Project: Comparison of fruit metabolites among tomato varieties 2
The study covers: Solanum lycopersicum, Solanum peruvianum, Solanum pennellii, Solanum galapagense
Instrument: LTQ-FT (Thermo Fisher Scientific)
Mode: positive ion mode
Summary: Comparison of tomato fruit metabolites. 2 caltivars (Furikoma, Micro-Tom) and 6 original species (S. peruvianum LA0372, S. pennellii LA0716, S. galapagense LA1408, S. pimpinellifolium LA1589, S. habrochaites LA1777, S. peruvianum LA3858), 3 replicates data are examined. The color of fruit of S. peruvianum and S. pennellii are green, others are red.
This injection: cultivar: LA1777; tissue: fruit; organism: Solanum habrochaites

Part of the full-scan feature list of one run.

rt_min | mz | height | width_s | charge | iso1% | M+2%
23.14 | 1160.494 | 5.2e4 | 8 | - | - | -
23.14 | 1160.245 | 3.6e4 | 8 | 2 | 132 | -
23.14 | 1160.996 | 3.4e4 | 8 | - | - | -
23.14 | 540.948 | 3.3e4 | 45 | - | - | -
23.14 | 570.341 | 2.0e4 | 12 | - | - | -
23.14 | 541.282 | 1.5e4 | 25 | - | - | -
23.14 | 540.938 | 9.3e3 | 24 | - | - | -
23.14 | 249.148 | 6.2e3 | 22 | - | - | -
23.17 | 381.036 | 1.8e4 | 8 | - | - | -
23.21 | 408.129 | 2.8e4 | 8 | - | - | -
23.21 | 239.212 | 2.1e4 | 20 | - | - | -
23.24 | 501.234 | 7.5e4 | 12 | 1 | 28 | -
23.24 | 233.153 | 4.9e4 | 10 | - | - | -
23.24 | 592.297 | 1.2e4 | 20 | - | - | -
23.27 | 414.220 | 7.1e4 | 10 | - | - | -
23.27 | 1017.024 | 3.2e4 | 8 | - | - | -
23.27 | 274.180 | 2.3e4 | 10 | - | - | -
23.27 | 1118.684 | 7.9e3 | 14 | - | - | -
23.27 | 236.182 | 5.2e3 | 32 | - | - | -
23.30 | 413.213 | 6.1e4 | 8 | - | - | -
23.30 | 436.234 | 5.3e4 | 8 | - | - | -
23.30 | 557.260 | 4.3e4 | 14 | - | - | -
23.30 | 430.239 | 3.6e4 | 8 | - | - | -
23.30 | 234.157 | 2.6e4 | 14 | - | - | -
23.30 | 575.261 | 2.5e4 | 10 | - | - | -
23.30 | 395.203 | 2.1e4 | 14 | - | - | -
23.30 | 612.209 | 1.2e4 | 37 | - | - | -
23.37 | 643.262 | 8.5e4 | 10 | - | - | -
23.37 | 1321.541 | 6.0e4 | 8 | - | - | -
23.37 | 522.235 | 4.3e4 | 8 | - | - | -
23.37 | 481.200 | 3.2e4 | 8 | - | - | -
23.37 | 661.285 | 3.0e4 | 8 | 1 | 24 | -
23.37 | 643.249 | 1.5e4 | 10 | - | - | -
23.40 | 463.197 | 5.8e4 | 8 | - | - | -
23.40 | 661.259 | 5.3e4 | 10 | 1 | 25 | -
23.40 | 1159.487 | 4.4e4 | 8 | - | - | -
23.40 | 787.212 | 4.3e4 | 8 | 1 | 30 | -
23.40 | 445.187 | 3.7e4 | 8 | - | - | -
23.40 | 1141.054 | 2.0e4 | 10 | - | - | -
23.40 | 699.227 | 1.8e4 | 12 | - | - | -
